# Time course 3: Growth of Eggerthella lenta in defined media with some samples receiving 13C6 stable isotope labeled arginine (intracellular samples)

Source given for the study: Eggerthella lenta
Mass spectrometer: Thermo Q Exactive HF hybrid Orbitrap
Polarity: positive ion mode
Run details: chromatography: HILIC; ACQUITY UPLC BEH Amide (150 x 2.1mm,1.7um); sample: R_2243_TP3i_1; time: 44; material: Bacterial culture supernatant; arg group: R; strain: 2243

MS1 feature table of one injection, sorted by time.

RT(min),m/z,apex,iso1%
7.28,187.0581,1.3e5,-
7.28,113.9639,6.8e4,-
7.28,165.0759,4.5e4,-
7.29,214.0706,2.5e5,-
7.31,60.0559,7.1e4,-
7.31,196.1871,4.3e4,-
7.32,153.1025,4.1e5,8
7.32,136.0759,2.5e5,10
7.32,90.0551,2.0e5,-
7.32,213.2081,5.4e4,-
7.32,197.1683,4.7e4,-
7.32,195.1217,4.7e4,-
7.33,120.1036,3.1e5,-
7.33,196.1615,1.2e5,-
7.33,273.0731,5.7e4,-
7.33,239.9543,5.4e4,-
7.33,261.9362,4.5e4,-
7.34,102.0551,2.8e5,-
7.34,353.0291,1.9e5,-
7.34,122.0813,1.2e5,-
7.34,375.0109,1.1e5,-
7.34,87.0264,9.7e4,-
7.34,175.1193,7.8e4,-
7.34,377.0118,6.4e4,-
7.36,151.0581,1.6e5,-
7.36,61.0109,9.9e4,-
7.36,352.0215,7.0e4,-
7.37,73.0762,2.3e5,10
7.37,194.0225,1.8e5,-
7.37,60.0446,1.7e5,-
7.37,138.0553,1.4e5,-
7.37,245.0046,1.2e5,-
7.37,249.9832,1.1e5,-
7.37,89.1074,6.9e4,-
7.37,248.9752,6.1e4,-
7.37,214.1531,4.4e4,-
7.38,198.1769,1.2e5,-
7.38,271.9656,1.2e5,-
7.38,221.0927,5.0e4,-
7.38,198.1238,4.9e4,-
7.39,100.1122,2.1e5,9
7.39,158.0951,1.1e5,-
7.41,215.1051,7.4e4,-
7.41,183.1497,4.8e4,-
7.41,214.1314,4.5e4,-
7.42,70.0653,4.3e5,-
7.42,90.0551,1.9e5,-
7.42,95.0492,1.7e5,-
7.42,86.0602,1.4e5,-
7.42,103.0867,6.2e4,-
7.42,64.0159,5.8e4,-
7.43,210.1245,1.0e5,-
7.46,214.0297,1.7e5,-
7.46,196.1836,4.7e4,-
7.46,140.1266,4.5e4,-
7.47,198.1813,4.8e4,-
7.48,77.0389,4.3e5,-
7.48,70.0653,3.3e5,-
7.48,95.0493,1.6e5,-
7.48,122.0636,1.5e5,-
7.48,105.0370,1.1e5,-
7.48,103.9557,6.6e4,-
7.48,186.9813,4.3e4,-
7.49,144.9824,4.9e5,-
7.49,194.1180,3.3e5,-
7.49,146.9806,2.2e5,-
7.49,198.1770,1.2e5,-
7.49,216.0808,6.9e4,-
7.49,214.9780,5.3e4,-
7.49,74.1003,5.0e4,-
7.49,196.1563,4.8e4,-
7.50,214.0355,1.4e5,-
7.51,75.0999,4.6e5,-
7.51,214.0569,5.8e4,-
7.52,77.0389,4.1e5,-
7.56,161.1036,4.6e4,-
7.57,142.9483,5.4e4,-
7.57,90.0915,4.5e4,-
7.58,304.8937,4.7e4,-
7.59,105.0700,1.2e5,-
7.59,214.0638,7.0e4,-
7.59,87.0998,6.9e4,-
7.59,164.9302,5.4e4,-
7.59,169.0974,4.4e4,-
7.62,90.9768,7.9e5,-
7.62,154.0954,5.5e5,-
7.62,98.0603,2.7e5,-
7.62,430.0078,4.5e4,-
7.62,226.0455,4.0e5,-
7.62,362.0204,1.7e5,-
7.62,99.0918,5.4e4,-
7.65,165.0550,1.6e5,-
7.65,231.0912,1.5e5,-
7.65,214.1295,6.2e4,-
7.65,86.0980,4.4e4,-
7.66,64.0160,7.0e5,-
7.66,218.1139,2.6e5,-
7.66,214.1123,1.8e5,-
7.66,566.8897,1.7e5,-
7.66,201.0875,1.6e5,-
7.66,84.0809,1.4e5,-
7.66,214.1440,1.2e5,-
7.66,196.1803,9.9e4,-
7.66,294.0329,7.2e4,-
7.66,567.9598,6.6e4,-
7.66,256.0175,4.7e4,-
7.66,150.1278,4.6e4,-
7.67,294.9393,3.5e5,-
7.67,430.9146,3.3e5,-
7.67,218.1519,2.3e5,-
7.67,498.9020,1.8e5,-
7.67,499.9725,1.2e5,-
7.67,180.0747,1.0e5,-
7.67,165.0638,9.5e4,-
7.67,185.1149,5.8e4,-
7.67,324.0046,5.6e4,-
7.67,634.8770,4.8e4,-
7.67,140.0685,4.5e4,-
7.68,362.9269,5.1e5,-
7.68,240.0958,3.2e5,-
7.68,230.0378,1.8e5,-
7.68,234.0349,1.8e5,-
7.68,211.0695,1.6e5,-
7.68,366.0128,1.5e5,-
7.68,501.9880,1.2e5,-
7.68,220.1678,1.0e5,-
7.68,569.9754,8.6e4,-
7.68,262.0777,7.0e4,-
7.68,158.0197,5.8e4,-
7.68,702.8643,4.5e4,-
7.69,165.1316,3.3e5,-
7.69,363.9972,2.9e5,-
7.69,431.9847,1.9e5,-
7.69,115.7203,1.9e5,-
7.69,116.4227,1.9e5,-
7.69,214.1496,1.9e5,-
7.69,331.1693,1.3e5,-
7.69,571.0456,6.7e4,-
7.69,639.0328,4.6e4,-
7.70,143.0818,7.4e5,-
7.70,189.0872,1.6e5,-
7.70,146.1178,5.0e4,-
7.71,296.0098,7.4e5,8
7.71,298.0254,4.7e5,-
7.71,71.0686,4.3e5,-
7.71,365.0676,2.5e5,-
7.71,90.0551,2.1e5,-
7.71,434.0007,1.7e5,-
7.71,433.0552,1.7e5,-
7.71,367.0832,1.4e5,-
7.71,435.0711,1.2e5,-
7.71,229.0255,1.1e5,-
7.71,501.0426,9.9e4,-
7.71,502.1129,9.9e4,-
7.71,503.0584,9.7e4,-
7.71,130.0501,9.2e4,-
7.71,311.2334,9.2e4,-
7.71,212.0530,8.2e4,-
7.71,70.0626,5.2e4,-
7.71,197.1672,5.1e4,-
7.72,434.1256,2.7e5,-
7.72,297.0801,2.6e5,-
7.72,329.1536,2.0e5,-
7.72,436.1413,1.9e5,-
7.72,504.1286,9.5e4,-
7.72,572.1157,6.8e4,-
7.72,571.1713,5.6e4,-
7.72,412.1443,5.0e4,-
7.72,369.0991,4.5e4,-
7.73,299.0958,5.6e4,-
7.73,159.0269,4.4e4,-
7.74,138.0527,3.4e5,-
7.74,164.1365,8.6e4,-
7.74,119.0857,7.1e4,-
7.74,143.1181,5.2e4,-
7.74,170.1177,4.6e4,-
7.74,239.9938,4.5e4,-
7.75,77.0390,5.6e5,7
7.75,120.1036,3.8e5,-
7.75,90.0551,2.9e5,-
7.75,73.0762,2.1e5,-
7.75,88.0758,1.9e5,-
7.75,92.0370,1.9e5,-
7.75,196.1593,1.7e5,-
7.75,116.0962,1.1e5,-
7.75,175.1194,9.5e4,-
7.75,214.1283,9.2e4,-
7.75,200.0740,5.2e4,-
7.75,198.1238,5.0e4,-
7.76,60.0447,2.7e5,-
7.76,196.2198,6.1e4,-
7.77,214.1469,3.0e5,-
7.77,214.0706,2.7e5,-
7.77,214.1124,2.0e5,-
7.77,229.1554,1.2e5,-
7.77,139.0979,1.1e5,-
7.77,116.1071,1.0e5,-
7.77,233.1226,5.7e4,-
7.77,184.8895,5.3e4,-
7.78,243.9425,6.9e4,-
7.78,216.9232,6.3e4,-
7.78,214.2116,5.2e4,-
7.78,111.0554,4.4e4,-
7.79,250.1779,7.5e4,-
7.80,214.1090,3.2e5,-
7.80,139.0980,1.1e5,-
7.80,214.0633,9.2e4,-
7.80,148.0429,7.6e4,-
7.80,182.1906,5.6e4,-
7.80,75.0936,5.0e4,-
7.81,90.0551,3.5e5,-
7.81,95.0493,2.3e5,-
7.81,98.0714,1.2e5,-
7.81,141.1389,7.0e4,-
7.82,214.0484,6.4e4,-
7.82,74.0846,4.9e4,-
7.83,214.0338,3.3e5,11
7.83,196.1799,1.6e5,-
7.83,304.8947,1.0e5,-
7.83,78.0423,5.1e4,-
7.83,196.1515,4.6e4,-
7.84,104.0707,3.7e5,-
7.84,214.9722,1.5e5,-
7.84,213.2129,1.4e5,-
7.84,214.0583,1.1e5,-
7.84,130.0977,9.4e4,-
7.84,214.1327,7.7e4,-
7.84,214.1226,7.4e4,-
7.84,157.0838,6.1e4,-
7.84,80.9480,6.0e4,-
7.84,214.0537,5.8e4,-
7.84,167.1292,4.5e4,-
7.84,252.0456,4.4e4,-
7.85,231.1301,6.5e4,-
7.85,214.0414,5.2e4,-
7.85,74.1005,4.9e4,-
7.87,148.0970,4.7e5,7
7.87,196.1790,1.7e5,-
7.87,198.1961,5.3e4,-
7.87,90.0551,3.4e5,-
7.87,73.0762,1.8e5,-
7.87,164.9302,7.0e4,-
7.87,162.9072,6.8e4,-
7.87,233.1221,5.7e4,-
7.87,127.0504,5.3e4,-
7.87,190.1379,4.8e4,-
7.90,171.1857,1.2e5,-
7.90,494.8127,5.7e4,-
7.92,92.0370,1.8e5,-
7.93,189.1349,6.9e5,-
7.93,70.0653,5.0e5,-
7.93,101.1075,2.7e5,-
7.93,88.0758,2.3e5,-
7.93,231.0911,6.1e4,-
7.93,214.2032,5.6e4,-
7.94,115.0868,7.3e5,-
7.94,198.1770,2.1e5,-
7.94,73.0762,1.9e5,-
7.94,196.1803,1.9e5,-
7.94,200.0741,4.9e4,-
7.94,214.3126,4.3e4,-
7.95,214.0298,2.8e5,-
7.95,95.0493,2.3e5,-
7.95,214.1157,1.8e5,-
7.95,196.1599,1.7e5,-
7.95,201.9837,8.3e4,-
7.95,196.1836,7.2e4,-
7.95,196.1525,6.6e4,-
7.95,198.1745,5.3e4,-
7.95,239.1062,5.0e4,-
7.96,77.0390,6.9e5,9
7.96,127.0868,7.8e4,-
7.97,584.3573,4.8e4,-
7.97,606.3707,4.6e4,-
7.98,124.0759,7.4e4,-
7.99,60.0447,3.2e5,-
7.99,214.1443,2.0e5,-
7.99,73.0762,1.5e5,-
7.99,107.9669,1.1e5,-
7.99,170.0942,8.3e4,-
7.99,231.1302,6.2e4,-
8.00,134.0603,2.3e5,-
8.00,198.1960,6.3e4,-
8.00,139.0504,4.8e4,-
8.00,151.0867,4.4e4,-
8.01,260.1513,7.1e4,-
8.02,90.0551,7.4e5,4
8.02,214.1476,3.1e5,-
8.02,189.1238,1.9e5,-
8.02,130.1592,8.2e4,-
8.02,119.0856,6.1e4,-
8.02,139.9881,5.4e4,-
8.02,78.0422,5.3e4,-
8.03,214.0705,3.4e5,-
8.03,214.1123,2.4e5,-
8.03,134.0191,9.0e4,-
8.03,211.9626,7.2e4,-
8.03,196.1523,6.2e4,-
8.03,261.1449,6.1e4,-
8.03,214.0435,4.9e4,-
8.03,171.1012,4.8e4,-
8.03,195.1233,4.7e4,-
8.04,92.0370,2.2e5,-
8.04,169.0895,9.9e4,-
8.05,196.1615,2.0e5,-
8.05,214.0639,1.3e5,-
8.05,169.0903,7.6e4,-
8.05,233.1220,6.0e4,-
8.07,119.0857,5.7e4,-
8.08,70.0653,3.2e5,-
8.08,147.0767,7.8e4,-
8.08,209.9460,4.8e4,-
8.09,159.9695,1.2e5,-
8.10,113.9639,8.0e4,-
8.10,231.1030,7.1e4,-
8.10,217.0981,6.3e4,-
8.10,138.9955,5.3e4,-
8.10,158.0195,5.0e4,-
8.10,193.9299,4.2e4,-
8.11,77.0390,6.7e5,8
8.11,102.1279,2.0e5,-
8.11,198.1815,1.3e5,-
8.11,216.0810,9.9e4,-
8.12,60.0446,2.9e5,-
8.12,192.1019,5.3e4,-
8.12,143.9593,4.9e4,-
8.13,214.0308,2.7e5,-
8.13,73.0762,1.5e5,-
8.13,277.9105,4.3e4,-
8.14,198.1769,2.4e5,-
8.15,197.1684,8.2e4,-
8.15,195.1229,4.6e4,-
8.15,214.2037,4.4e4,-
8.16,129.1024,2.1e5,-
8.16,259.1765,1.6e5,-
8.16,199.1307,1.1e5,-
8.18,189.1237,3.3e5,-
8.18,129.0661,3.1e5,-
8.18,199.0695,2.1e5,-
8.18,288.1017,2.1e5,-
8.18,132.0657,4.8e4,-
8.19,90.0551,4.6e5,-
8.19,293.0435,2.5e5,-
8.19,146.0273,2.4e5,-
8.19,150.0585,2.2e5,-
8.19,119.0898,2.1e5,-
8.19,163.0538,2.0e5,-
8.19,249.0172,1.8e5,-
8.19,315.0254,1.6e5,-
8.19,156.0771,1.4e5,-
8.19,456.0660,1.3e5,-
8.19,158.0212,9.3e4,-
8.19,196.1549,8.5e4,-
8.19,305.0702,7.9e4,-
8.19,89.0598,6.8e4,-
8.19,292.0355,5.9e4,-
8.19,298.1403,5.1e4,-
8.20,84.0445,4.9e5,-
8.20,214.1091,4.3e5,-
8.20,70.0653,4.0e5,7
8.20,121.0627,3.7e5,-
8.20,412.1020,3.5e5,13
8.20,434.0840,3.2e5,13
8.20,112.0870,3.0e5,-
8.20,197.0899,2.3e5,-
8.20,411.0940,2.2e5,-
8.20,214.0668,2.0e5,-
8.20,304.0363,1.9e5,-
8.20,177.0871,1.5e5,-
8.20,433.0758,1.3e5,-
8.20,333.1486,1.3e5,-
8.20,585.0794,6.8e4,-
8.20,95.0605,6.6e4,-
8.20,159.0767,6.5e4,-
8.20,231.1303,6.4e4,-
8.20,416.0973,6.1e4,-
8.20,607.0612,6.1e4,-
8.20,214.1377,6.0e4,-
8.20,112.0758,5.3e4,-
8.20,282.9757,4.9e4,-
8.20,75.0566,4.8e4,-
8.20,103.0523,4.6e4,-
8.20,204.9910,1.6e5,-
8.20,125.0712,1.0e5,-
8.20,328.1331,5.2e4,-
8.21,214.0292,2.0e5,-
8.21,88.0758,2.0e5,-
8.21,176.1034,1.8e5,-
8.21,182.0817,1.1e5,-
8.21,198.0850,7.8e4,-
8.21,159.1211,6.2e4,-
8.21,134.0814,5.6e4,-
8.21,232.1143,5.1e4,-
8.21,304.9579,4.6e4,-
8.23,175.1193,2.1e5,-
8.23,133.0973,1.3e5,-
8.23,146.0814,9.3e4,-
8.23,173.0923,7.4e4,-
8.23,227.1390,6.3e4,-
8.23,164.0297,4.9e5,-
